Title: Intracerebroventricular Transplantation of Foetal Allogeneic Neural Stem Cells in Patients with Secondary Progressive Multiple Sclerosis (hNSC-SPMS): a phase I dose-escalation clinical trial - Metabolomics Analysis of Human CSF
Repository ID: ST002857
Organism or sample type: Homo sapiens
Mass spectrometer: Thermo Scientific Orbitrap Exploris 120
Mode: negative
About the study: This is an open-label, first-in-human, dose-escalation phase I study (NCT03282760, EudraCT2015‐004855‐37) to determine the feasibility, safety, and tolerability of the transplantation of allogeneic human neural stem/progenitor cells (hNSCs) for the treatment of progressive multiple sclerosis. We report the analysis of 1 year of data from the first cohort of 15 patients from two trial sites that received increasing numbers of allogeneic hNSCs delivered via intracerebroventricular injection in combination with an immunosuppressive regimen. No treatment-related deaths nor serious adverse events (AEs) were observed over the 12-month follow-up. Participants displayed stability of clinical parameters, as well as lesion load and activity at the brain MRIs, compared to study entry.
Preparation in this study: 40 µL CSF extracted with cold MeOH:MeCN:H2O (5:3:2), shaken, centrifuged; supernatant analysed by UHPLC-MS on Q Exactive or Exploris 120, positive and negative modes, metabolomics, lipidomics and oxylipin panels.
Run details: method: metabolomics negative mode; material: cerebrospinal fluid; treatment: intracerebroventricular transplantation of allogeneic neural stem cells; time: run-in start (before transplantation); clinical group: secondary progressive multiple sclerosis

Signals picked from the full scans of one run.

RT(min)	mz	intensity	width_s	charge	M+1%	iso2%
0.79	641.4659	1.6e5	2	-	-	-
0.79	762.9609	9.8e5	6	-	-	-
0.79	786.9221	8.5e5	6	-	-	-
0.79	618.9509	7.8e5	5	-	-	-
0.79	639.9564	6.7e5	6	2	44	-
0.79	640.9640	6.4e5	6	-	-	-
0.79	591.9472	6.4e5	6	2	40	-
0.79	844.9640	6.2e5	6	-	-	-
0.79	733.9400	4.6e5	3	1	68	-
0.79	504.9710	4.2e5	6	-	-	-
0.79	827.9215	3.2e5	6	-	-	-
0.79	668.9773	3.2e5	5	-	-	-
0.79	950.9281	2.9e5	6	-	-	-
0.79	926.9668	2.8e5	7	-	-	-
0.79	736.9243	2.4e5	6	-	-	-
0.79	580.4680	2.2e5	5	-	-	-
0.79	471.0339	2.2e5	5	-	-	-
0.79	697.9930	2.2e5	6	-	-	-
0.79	869.9294	2.0e5	4	-	-	-
0.79	587.4761	2.0e5	2	-	-	-
0.79	600.4643	1.9e5	2	-	-	-
0.79	552.9905	1.9e5	4	-	-	-
0.79	496.0094	1.9e5	7	-	-	-
0.79	808.9359	1.7e5	3	-	-	-
0.79	648.9503	1.7e5	4	-	-	-
0.79	815.9428	1.7e5	3	-	-	-
0.79	727.9394	1.6e5	2	-	-	-
0.79	884.8990	1.5e5	2	-	-	-
0.79	210.0077	1.3e5	3	-	-	-
0.80	565.9689	8.8e5	6	-	-	-
0.80	579.9664	7.8e5	6	-	-	-
0.80	586.9743	6.8e5	4	-	-	-
0.80	632.9487	6.8e5	6	1	47	-
0.80	673.9502	5.7e5	6	-	-	-
0.80	403.0001	5.7e5	7	-	-	-
0.80	692.9382	5.6e5	5	-	-	-
0.80	627.9759	5.2e5	6	-	-	-
0.80	485.0032	5.0e5	3	-	-	-
0.80	685.9305	4.7e5	6	-	-	-
0.80	625.9408	3.9e5	6	-	-	-
0.80	227.1013	3.5e5	3	-	-	-
0.80	479.9783	3.2e5	8	-	-	-
0.80	613.9602	3.1e5	4	-	-	-
0.80	640.9355	3.0e5	5	-	-	-
0.80	524.9956	2.9e5	7	-	-	-
0.80	715.0384	2.7e5	2	-	-	-
0.80	774.9415	2.7e5	4	-	-	-
0.80	760.9254	2.4e5	2	-	-	-
0.80	701.0224	2.4e5	1	-	-	-
0.80	741.9558	2.3e5	6	-	-	-
0.80	707.9429	2.3e5	6	1	70	-
0.80	306.9814	1.8e5	2	-	-	-
0.80	649.0093	1.7e5	2	-	-	-
0.80	634.0390	1.7e5	2	-	-	-
0.80	681.4595	1.5e5	2	-	-	-
0.80	145.0982	1.4e5	5	-	-	-
0.80	926.8813	1.4e5	2	-	-	-
0.80	566.9476	1.4e5	1	-	-	-
0.80	772.9067	5.3e5	6	-	-	-
0.80	661.9698	4.3e5	2	-	-	-
0.80	637.9215	3.7e5	4	-	-	-
0.80	601.9109	3.2e5	3	-	-	-
0.80	779.9142	3.1e5	4	-	-	-
0.80	494.9488	3.1e5	7	-	-	-
0.80	470.9875	2.7e5	7	-	-	-
0.80	606.9411	2.6e5	5	-	-	-
0.80	619.4526	2.3e5	6	-	-	-
0.80	755.9530	2.2e5	2	-	-	-
0.80	702.9713	2.2e5	1	-	-	-
0.80	739.9203	2.1e5	6	-	-	-
0.80	659.9234	2.1e5	2	-	-	-
0.80	818.9272	1.8e5	4	-	-	-
0.80	705.8985	1.6e5	1	-	-	-
0.80	255.1075	1.5e5	3	-	-	-
0.81	508.9645	6.3e5	7	-	-	-
0.81	320.9971	4.7e5	6	-	-	-
0.81	510.0251	3.8e5	8	-	-	-
0.81	696.9317	2.7e5	6	-	-	-
0.81	660.9318	2.4e5	5	-	-	-
0.81	534.9412	2.3e5	7	-	-	-
0.81	693.9172	2.1e5	1	-	-	-
0.81	701.9326	2.0e5	4	-	-	-
0.81	713.9138	1.9e5	3	-	-	-
0.81	541.9201	1.8e5	2	-	-	-
0.81	578.9291	1.7e5	2	-	-	-
0.81	672.9120	1.6e5	2	-	-	-
0.81	842.8876	1.6e5	2	-	-	-
0.81	638.8902	1.4e5	2	-	-	-
0.81	870.8834	1.3e5	1	-	-	-
0.81	614.9287	3.3e5	7	-	-	-
0.81	600.9134	2.5e5	3	-	-	-
0.81	572.9181	1.9e5	6	-	-	-
0.81	594.9030	1.5e5	1	-	-	-
0.81	196.9834	1.1e5	3	-	-	-
0.82	434.9486	1.1e6	8	-	-	-
0.82	646.8773	3.4e5	7	1	55	-
0.82	532.9257	2.6e5	7	-	-	-
0.82	834.8440	2.0e5	1	-	-	-
0.82	678.8823	1.3e5	2	-	-	-
0.82	262.9552	5.1e5	8	-	-	-
0.82	156.9909	5.1e5	8	-	-	-
0.82	540.9129	5.0e5	7	-	-	-
0.82	94.9806	2.7e5	1	-	-	-
0.82	752.8410	1.9e5	2	-	-	-
0.82	330.9427	1.8e5	8	-	-	-
0.82	632.8616	1.7e5	2	-	-	-
0.82	452.9381	1.7e5	3	-	-	-
0.82	490.9151	1.6e5	3	-	-	-
0.82	596.8794	1.3e5	2	-	-	-
0.82	93.0207	1.1e5	29	-	-	-
0.82	500.9189	1.1e5	1	-	-	-
0.82	662.8509	1.0e5	2	-	-	-
0.82	792.8341	9.7e4	2	-	-	-
0.82	145.0619	9.7e4	7	-	-	-
0.82	768.8149	9.3e4	1	-	-	-
0.83	215.0328	4.8e5	2	-	-	-
0.83	384.9508	3.1e5	2	-	-	-
0.83	526.8973	2.9e5	2	-	-	-
0.83	340.9454	2.1e5	9	-	-	-
0.83	488.9204	2.0e5	2	-	-	-
0.83	217.0298	1.8e5	2	-	-	-
0.83	173.0092	1.7e5	1	-	-	-
0.83	518.9098	1.4e5	2	-	-	-
0.83	566.8899	1.4e5	2	-	-	-
0.83	100.9336	1.3e5	2	-	-	-
0.83	208.9860	1.2e5	3	-	-	-
0.83	528.9128	1.1e5	1	-	-	-
0.83	620.8407	1.1e5	2	-	-	-
0.83	542.8711	1.0e5	2	-	-	-
0.83	175.0248	9.8e4	2	-	-	-
0.83	130.9442	9.4e4	2	-	-	-
0.83	129.0194	9.0e4	2	-	-	-
0.83	128.9805	7.8e4	2	-	-	-
0.83	468.9450	6.7e4	1	-	-	-
0.83	474.9411	6.1e5	8	-	-	-
0.83	420.9330	5.9e5	3	1	9	-
0.83	564.8742	4.5e5	2	-	-	-
0.83	460.9255	4.3e5	2	-	-	-
0.83	588.8353	4.0e5	2	-	-	-
0.83	173.1044	3.6e5	4	-	-	-
0.83	444.8941	3.1e5	2	-	-	-
0.83	226.9964	2.8e5	3	-	-	-
0.83	302.9477	2.8e5	4	-	-	-
0.83	368.9194	2.7e5	3	-	-	-
0.83	628.8277	2.4e5	2	-	-	-
0.83	408.9119	2.2e5	2	-	-	-
0.83	734.7921	2.2e5	2	-	-	-
0.83	550.8585	2.2e5	2	-	-	-
0.83	248.9394	2.2e5	3	-	-	-
0.83	450.9225	2.1e5	4	-	-	-
0.83	670.8387	2.0e5	2	-	-	-
0.83	694.7994	2.0e5	2	-	-	-
0.83	436.9068	1.6e5	2	-	-	-
0.83	258.9424	1.6e5	3	-	-	-
0.83	710.8309	1.4e5	2	-	-	-
0.83	370.9351	1.4e5	3	-	-	-
0.83	580.8479	1.4e5	2	-	-	-
0.83	354.9037	1.3e5	3	-	-	-
0.83	144.9754	1.3e5	4	-	-	-
0.83	406.9172	1.3e5	2	-	-	-
0.83	624.8742	1.2e5	2	-	-	-
0.83	590.8513	1.2e5	1	-	-	-
0.83	476.8993	1.1e5	2	-	-	-
0.83	446.9097	1.1e5	2	-	-	-
0.83	566.8322	8.6e4	1	-	-	-
0.83	582.8638	8.4e4	1	-	-	-
0.83	816.7958	8.2e4	1	-	-	-
0.83	367.8818	8.1e4	1	-	-	-
0.83	516.8685	7.6e4	3	-	-	-
0.83	426.9354	7.2e4	2	-	-	-
0.83	500.8606	6.6e4	2	-	-	-
0.83	352.9454	1.3e6	3	1	6	-
0.83	310.9350	1.1e6	3	-	-	-
0.83	272.9581	1.0e6	3	-	-	-
0.83	190.9550	9.3e5	3	-	-	-
0.83	392.9380	9.2e5	3	1	9	-
0.83	458.9099	6.6e5	2	-	-	-
0.83	338.9298	5.6e5	3	-	-	-
0.83	416.8993	5.3e5	2	-	-	-
0.83	498.9024	4.5e5	2	-	-	-
0.83	378.9223	4.4e5	2	-	-	-
0.83	482.8711	4.3e5	2	-	-	-
0.83	256.9268	4.1e5	3	-	-	-
0.83	334.8962	3.9e5	3	-	-	-
0.83	220.9446	3.9e5	5	-	-	-
0.83	296.9193	3.5e5	2	-	-	-
0.83	400.8679	3.4e5	3	-	-	-
0.83	612.7965	3.4e5	2	-	-	-
0.83	268.9244	3.2e5	3	-	-	-
0.83	522.8635	3.1e5	2	-	-	-
0.83	362.8910	2.6e5	2	-	-	-
0.83	604.8665	2.2e5	2	-	-	-
0.83	604.8094	2.0e5	2	-	-	-
0.83	546.8248	2.0e5	2	-	-	-
0.83	718.7610	1.8e5	2	-	-	-
0.83	652.7891	1.8e5	2	-	-	-
0.83	506.8322	1.7e5	2	-	-	-
0.83	484.8866	1.7e5	2	-	-	-
0.83	628.7707	1.5e5	2	-	-	-
0.83	230.9475	1.5e5	3	-	-	-
0.83	800.7640	1.4e5	1	-	-	-
0.83	538.8372	1.3e5	2	-	-	-
0.83	514.8763	1.3e5	2	-	-	-
0.83	402.8836	1.3e5	2	-	-	-
0.83	206.9289	1.3e5	4	-	-	-
0.83	104.9539	1.3e5	3	-	-	-
0.83	824.7249	1.2e5	2	-	-	-
0.83	734.7347	1.2e5	2	-	-	-
0.83	460.8679	1.2e5	2	-	-	-
0.83	656.8232	1.0e5	1	-	-	-
0.83	408.8835	1.0e5	1	-	-	-
0.83	350.8700	1.0e5	2	-	-	-
0.83	574.8192	1.0e5	1	-	-	-
0.83	882.7664	1.0e5	1	-	-	-
0.83	394.8962	9.9e4	2	-	-	-
0.83	840.6989	9.1e4	2	-	-	-
0.83	686.8125	8.9e4	2	-	-	-
0.83	508.8478	8.9e4	1	-	-	-
0.83	644.8021	8.8e4	2	-	-	-
0.83	512.8816	8.1e4	2	-	-	-
0.83	758.7530	8.0e4	2	-	-	-
0.83	792.7765	7.3e4	1	-	-	-
0.83	176.9837	7.2e4	4	-	-	-
0.83	774.7266	7.2e4	2	-	-	-
0.83	154.0623	6.2e4	4	-	-	-
0.84	376.9067	6.9e5	3	-	-	-
0.84	244.9631	4.5e5	3	-	-	-
0.84	326.9090	2.4e5	3	-	-	-
0.84	474.8837	1.8e5	2	-	-	-
0.84	440.8604	1.8e5	2	-	-	-
0.84	304.9399	1.7e5	4	-	-	-
0.84	498.8449	1.3e5	2	-	-	-
0.84	288.9320	1.2e5	4	-	-	-
0.84	416.8419	1.0e5	2	-	-	-
0.84	468.8551	9.4e4	2	-	-	-
0.84	450.8968	9.0e4	3	-	-	-
0.84	94.9251	8.3e4	41	-	-	-
0.84	150.9625	7.2e4	5	-	-	-
0.84	396.8884	6.9e4	2	-	-	-
0.84	162.9601	1.2e6	3	-	-	-
0.84	228.9318	9.1e5	3	-	-	-
0.84	188.9393	4.3e5	2	-	-	-
0.84	294.9036	2.4e5	3	-	-	-
0.84	74.9619	2.0e5	9	-	-	-
0.84	432.8732	1.5e5	2	-	-	-
0.84	206.9499	1.4e5	4	-	-	-
0.84	272.9007	1.3e5	3	-	-	-
0.84	368.8935	1.3e5	3	-	-	-
0.84	312.9142	1.1e5	2	-	-	-
0.84	410.9039	1.0e5	3	-	-	-
0.85	286.9164	3.0e5	3	-	-	-
0.85	262.9293	2.4e5	4	-	-	-
0.85	244.9058	1.9e5	3	-	-	-
0.85	328.9012	1.6e5	3	-	-	-
0.85	168.9731	1.3e5	4	-	-	-
0.85	178.9340	1.3e5	4	-	-	-
0.85	220.9187	8.2e4	3	-	-	-
0.85	122.9676	2.5e5	4	-	-	-
0.85	344.9323	1.3e5	4	-	-	-
0.85	140.9782	1.3e5	5	-	-	-
0.85	184.9680	1.0e5	3	-	-	-
0.85	138.9989	8.8e4	5	-	-	-
0.85	264.9264	7.9e4	3	-	-	-
0.85	166.9574	7.4e4	4	-	-	-
0.85	248.9136	6.4e4	3	-	-	-
0.86	222.9368	3.4e5	5	-	-	-
0.86	180.9262	2.4e5	5	-	-	-
0.86	92.9281	1.2e5	43	-	-	-
0.86	208.9211	1.0e5	5	-	-	-
0.86	434.8652	1.0e5	2	-	-	-
0.86	182.9232	6.9e4	5	-	-	-
0.86	85.0295	6.6e4	4	-	-	-
0.86	246.8980	9.9e4	4	-	-	-
0.86	160.0378	7.3e4	38	-	-	-
0.87	224.9338	1.0e5	5	-	-	-
0.87	156.9650	7.9e4	6	-	-	-
0.87	148.0438	7.3e4	4	-	-	-
0.87	76.9590	6.5e4	8	-	-	-
0.88	96.9697	1.5e5	43	-	-	-
0.89	151.0262	2.5e5	1	-	-	-
0.89	262.0697	1.9e5	1	-	-	-
0.89	202.0486	1.3e5	1	-	-	-
0.89	248.0540	1.2e5	1	-	-	-
0.89	284.0517	9.0e4	1	-	-	-
0.89	243.0622	6.4e5	1	1	9	-
0.89	279.0390	2.3e5	1	-	-	-
0.89	135.0313	1.1e5	1	-	-	-
0.90	131.0714	1.7e5	1	-	-	-
0.90	281.0360	6.6e4	1	-	-	-
0.90	267.1086	6.5e4	1	-	-	-
0.90	238.0673	6.1e4	1	-	-	-
0.90	212.0904	4.5e5	2	1	9	-
0.90	170.0799	2.9e5	2	-	-	-
0.90	198.0748	2.2e5	2	-	-	-
0.90	115.0401	1.9e5	6	-	-	-
0.90	252.0829	1.0e5	2	-	-	-
0.90	188.0460	8.2e4	2	-	-	-
0.91	135.8948	1.1e5	18	-	-	-
0.92	157.1234	9.8e4	31	-	-	-
0.92	134.8947	8.4e5	21	-	-	-
0.92	96.9601	1.6e5	8	-	-	-
0.94	136.8917	2.8e5	16	-	-	-
0.94	91.0221	1.1e5	2	-	-	-
0.97	194.9059	6.0e5	14	-	-	-
0.97	91.0221	9.5e4	3	-	-	-
0.97	195.9059	9.3e4	11	-	-	-
1.01	203.0230	1.1e5	5	-	-	-
1.02	91.0221	9.3e4	4	-	-	-
1.03	96.9601	1.8e5	4	-	-	-
1.04	267.0735	6.4e4	2	-	-	-
1.06	172.9942	1.3e5	5	-	-	-
1.06	97.0408	6.3e4	17	-	-	-
1.07	129.0558	7.2e5	8	1	6	-
1.08	113.0244	7.4e4	2	-	-	-
1.11	96.9601	1.8e5	6	-	-	-
1.14	116.9725	1.9e5	11	-	-	-
1.15	98.0248	1.7e5	30	-	-	-
1.16	109.0408	6.8e4	40	-	-	-
1.19	136.8917	1.6e5	5	-	-	-
1.19	124.0404	6.8e4	8	-	-	-
1.20	164.0718	1.1e6	14	1	10	-
1.21	86.0248	8.7e4	56	-	-	-
1.21	91.0221	8.1e4	3	-	-	-
1.22	68.0142	1.4e5	37	-	-	-
1.23	96.9601	1.9e5	9	-	-	-
1.23	91.0221	8.4e4	9	-	-	-
1.28	74.0248	2.0e5	6	-	-	-
1.28	97.0408	7.2e4	38	-	-	-
1.29	83.0251	4.0e5	54	-	-	-
1.30	96.9601	1.9e5	2	-	-	-
1.31	312.8229	6.7e4	58	-	-	-
1.31	98.0248	1.7e5	5	-	-	-
1.33	114.9341	1.4e5	38	-	-	-
1.33	176.9811	8.2e4	9	-	-	-
1.33	188.0107	4.0e5	33	-	-	-
1.33	343.0371	8.2e4	28	-	-	-
1.33	329.0216	7.8e4	33	-	-	-
1.34	222.9766	1.3e5	31	-	-	-
1.34	115.0514	9.2e4	55	-	-	-
1.35	96.9601	1.7e5	4	-	-	-
1.35	144.9993	1.5e5	35	-	-	-
1.35	301.0267	1.1e5	24	-	-	-
1.36	203.0295	1.2e5	36	-	-	-
1.37	203.0231	7.5e5	36	-	-	-
1.37	172.9942	7.4e5	19	1	15	-
1.37	74.0248	1.9e5	6	-	-	-
1.37	188.9864	7.1e4	5	-	-	-
1.37	113.0357	6.5e4	56	-	-	-
1.38	75.0088	2.0e5	24	-	-	-
1.38	124.0404	6.9e4	12	-	-	-
1.38	189.0074	4.3e5	35	1	7	-
1.39	202.0264	6.4e5	36	-	-	-
1.39	155.0018	1.1e5	36	-	-	-
1.39	189.0140	6.8e4	34	-	-	-
1.39	272.9953	6.7e4	25	1	27	-
1.41	98.0248	1.7e5	6	-	-	-
1.41	204.0264	6.2e4	35	-	-	-
1.42	74.0248	1.9e5	4	-	-	-
1.42	91.0221	9.0e4	3	-	-	-
1.42	124.0404	7.0e4	5	-	-	-
1.42	96.9601	1.9e5	9	-	-	-
1.42	287.0110	1.1e5	27	-	-	-
1.45	159.0150	4.2e5	34	-	-	-
1.46	126.9647	4.8e5	15	-	-	-
1.46	91.0221	7.6e4	2	-	-	-
1.47	115.0401	9.0e4	2	-	-	-
1.48	91.0221	6.3e4	1	-	-	-
1.49	120.0316	1.9e5	5	-	-	-
1.49	94.9806	1.1e5	1	-	-	-
1.52	93.0207	1.0e5	25	-	-	-
1.52	236.9923	2.0e5	28	-	-	-
1.52	94.9806	9.2e4	12	-	-	-
1.52	91.0221	7.0e4	2	-	-	-
1.53	98.0248	1.8e5	18	-	-	-
1.54	91.0221	7.8e4	2	-	-	-
1.58	174.9922	1.7e5	53	-	-	-
1.58	120.0316	1.9e5	4	-	-	-
1.58	96.9601	1.5e5	4	-	-	-
1.59	91.0221	8.1e4	3	-	-	-
1.60	188.9718	1.6e5	14	-	-	-
1.63	120.0316	1.8e5	6	-	-	-
1.63	96.9601	1.4e5	20	-	-	-
1.64	188.9718	1.7e5	2	-	-	-
1.65	160.9769	6.4e4	25	-	-	-
1.66	126.9647	4.6e5	5	-	-	-
1.66	75.0088	1.5e5	8	-	-	-
1.67	188.9718	1.8e5	2	-	-	-
1.69	84.9907	9.6e4	23	-	-	-
1.69	91.0220	7.0e4	1	-	-	-
1.70	91.0221	6.8e4	3	-	-	-
1.71	188.9718	2.7e5	3	-	-	-
1.72	75.0088	1.3e5	5	-	-	-
1.72	74.0248	2.0e5	24	-	-	-
1.72	132.9235	6.5e4	49	-	-	-
1.73	351.0160	6.5e4	6	-	-	-
1.74	269.0130	3.2e5	35	-	-	-
1.74	283.0286	3.0e5	36	1	6	-
1.75	134.0473	1.9e5	2	-	-	-
1.75	254.9973	1.7e5	11	1	14	21
1.75	68.0142	1.1e5	12	-	-	-
